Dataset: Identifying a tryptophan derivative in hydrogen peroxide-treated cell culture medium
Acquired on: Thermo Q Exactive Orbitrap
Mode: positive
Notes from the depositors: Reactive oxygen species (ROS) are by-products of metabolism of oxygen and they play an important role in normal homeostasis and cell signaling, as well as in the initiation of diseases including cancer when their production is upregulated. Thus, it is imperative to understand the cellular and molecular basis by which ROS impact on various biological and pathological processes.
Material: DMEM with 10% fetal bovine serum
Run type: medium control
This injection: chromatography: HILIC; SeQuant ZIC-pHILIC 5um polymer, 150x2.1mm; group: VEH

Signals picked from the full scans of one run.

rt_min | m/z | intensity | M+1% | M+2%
4.30 | 235.8458 | 4.4e4 | - | -
4.30 | 234.9114 | 3.5e4 | - | -
4.30 | 310.8289 | 2.8e4 | - | -
4.30 | 411.7789 | 2.8e4 | - | -
4.30 | 388.9350 | 2.7e4 | - | -
4.32 | 219.8984 | 2.0e5 | - | -
4.32 | 221.8965 | 1.9e5 | - | -
4.32 | 194.8855 | 1.0e5 | - | -
4.32 | 413.7771 | 4.8e4 | - | -
4.32 | 235.9774 | 4.3e4 | - | -
4.32 | 236.9094 | 3.3e4 | - | -
4.32 | 415.7751 | 3.0e4 | - | -
4.32 | 372.9580 | 2.8e4 | - | -
4.32 | 328.8409 | 2.8e4 | - | -
4.35 | 84.0562 | 2.5e5 | - | -
4.35 | 145.0130 | 2.1e5 | - | -
4.35 | 140.0817 | 2.0e5 | - | -
4.35 | 137.0820 | 1.1e5 | - | -
4.35 | 87.0558 | 9.7e4 | - | -
4.35 | 147.0119 | 9.3e4 | - | -
4.35 | 136.0868 | 8.7e4 | - | -
4.35 | 117.0659 | 7.1e4 | - | -
4.35 | 128.0819 | 6.7e4 | - | -
4.35 | 187.0034 | 5.9e4 | - | -
4.35 | 154.0971 | 5.6e4 | - | -
4.35 | 123.0665 | 4.5e4 | - | -
4.35 | 179.0921 | 3.8e4 | - | -
4.35 | 193.1068 | 3.8e4 | - | -
4.35 | 148.0867 | 3.7e4 | - | -
4.35 | 100.0397 | 2.9e4 | - | -
4.35 | 74.1085 | 2.8e4 | - | -
4.37 | 131.0538 | 6.2e4 | - | -
4.37 | 93.0407 | 2.6e4 | - | -
4.39 | 145.0970 | 3.4e4 | - | -
4.41 | 144.9510 | 1.4e5 | - | -
4.41 | 135.1029 | 1.1e5 | - | -
4.41 | 152.0702 | 1.0e5 | - | -
4.41 | 194.0807 | 1.0e5 | - | -
4.41 | 172.1075 | 7.5e4 | - | -
4.41 | 146.9484 | 6.2e4 | - | -
